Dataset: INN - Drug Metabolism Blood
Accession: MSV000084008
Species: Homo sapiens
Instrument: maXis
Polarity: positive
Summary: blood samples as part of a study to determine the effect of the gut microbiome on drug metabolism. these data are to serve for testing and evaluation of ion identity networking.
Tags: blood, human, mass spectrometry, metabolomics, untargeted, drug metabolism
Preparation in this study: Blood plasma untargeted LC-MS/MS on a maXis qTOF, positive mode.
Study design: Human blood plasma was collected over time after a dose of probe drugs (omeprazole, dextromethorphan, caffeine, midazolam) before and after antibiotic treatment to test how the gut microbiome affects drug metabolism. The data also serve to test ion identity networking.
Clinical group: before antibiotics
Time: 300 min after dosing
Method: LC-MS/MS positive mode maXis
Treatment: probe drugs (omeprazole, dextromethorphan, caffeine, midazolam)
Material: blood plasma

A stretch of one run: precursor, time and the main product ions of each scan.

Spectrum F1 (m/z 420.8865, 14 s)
strong (>30%): 96.9243 381.0272 382.0330
medium (5-30%): 98.9072 98.9200 106.9517 114.8937 146.0211 149.8571 166.9065 180.0056 191.0377 216.9250 224.8676 225.8465 226.9514 227.9618 230.9429 238.8399 240.9752 300.9756 302.8163 305.9379 353.1081 365.1151 375.0147 383.0063 418.9891

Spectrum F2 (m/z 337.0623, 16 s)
strong (>30%): 337.0625
medium (5-30%): 203.0797 204.0263 279.0573
weak (<5%): 132.0057 146.0188 149.9869 156.8797 159.0724 173.1053 175.0454 178.0091 179.0043 196.0244 203.0493 213.0645 217.0568 221.0515 221.0905 222.8699 233.0522 234.0663 235.0638 247.0682 261.0439 275.0732 291.0811 293.0764

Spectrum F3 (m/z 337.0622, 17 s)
strong (>30%): 337.0627
medium (5-30%): 203.0790 204.0257 279.0564
weak (<5%): 132.0032 134.0194 138.0546 146.0176 160.0358 175.0461 178.0105 182.0445 204.0583 204.0796 205.0277 215.0100 217.0563 221.0525 221.0856 222.0932 233.0538 234.0583 235.0687 247.0652 248.0722 261.0448 265.1703 293.0730

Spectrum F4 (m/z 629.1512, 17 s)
strong (>30%): 337.0619
medium (5-30%): 315.0780 338.0656 629.1521
weak (<5%): 203.0758

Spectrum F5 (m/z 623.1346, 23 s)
strong (>30%): 331.0491 540.0043 623.1373
medium (5-30%): 225.0556 287.0512 289.9431 332.0467 333.0494 349.0543 413.9755 455.9899 475.9893 477.9867 541.0069 558.0148
weak (<5%): 350.0604 457.9821

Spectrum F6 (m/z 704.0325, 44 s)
strong (>30%): 644.0129
medium (5-30%): 153.9752 315.0783 375.0064 529.9086 533.0275 538.7812 540.8209 577.6428 584.6931 600.6652 634.7969 641.8130 645.0012 679.6885
weak (<5%): 622.7979 673.9239

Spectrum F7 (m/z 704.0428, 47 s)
strong (>30%): 644.0115
medium (5-30%): 83.0216 84.0803 141.0907 211.0490 378.0428 520.8446 592.8967 643.7157 643.8436 643.8760 643.9369 644.9774 645.0210
weak (<5%): 203.0511 483.8531 534.8232 584.6970 591.7775 646.0154

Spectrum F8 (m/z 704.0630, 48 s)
strong (>30%): 644.0126
medium (5-30%): 645.0044
weak (<5%): 86.0945 164.9161 278.1190 521.9249 550.7388 593.9586 596.7819 643.2897 646.0440 649.7778

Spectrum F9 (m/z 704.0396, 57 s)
strong (>30%): 644.0084
medium (5-30%): 86.0968 250.0320 351.7864 428.8998 455.9916 478.9253 543.8036 624.7058 641.7990 643.9495 645.0161
weak (<5%): 480.7949 504.7021 504.7886 546.7876 602.0103 602.0483 643.8114 646.8264

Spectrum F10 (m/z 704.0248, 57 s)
strong (>30%): 644.0112
medium (5-30%): 587.8375 588.8173 594.8572 598.9476 602.0167 644.0692 645.0164
weak (<5%): 83.0251 280.9597 365.1278 438.9904 505.4104 508.7589 674.7842

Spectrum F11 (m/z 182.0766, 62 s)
strong (>30%): 138.0668 141.9596
medium (5-30%): 77.9050 97.9680 122.0619 137.0789 139.0667 150.9610 158.0386 159.9680

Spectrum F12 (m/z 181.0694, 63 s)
strong (>30%): 95.9705 113.9647 137.0830 138.0634 140.0875 141.9529 157.9727 163.0636
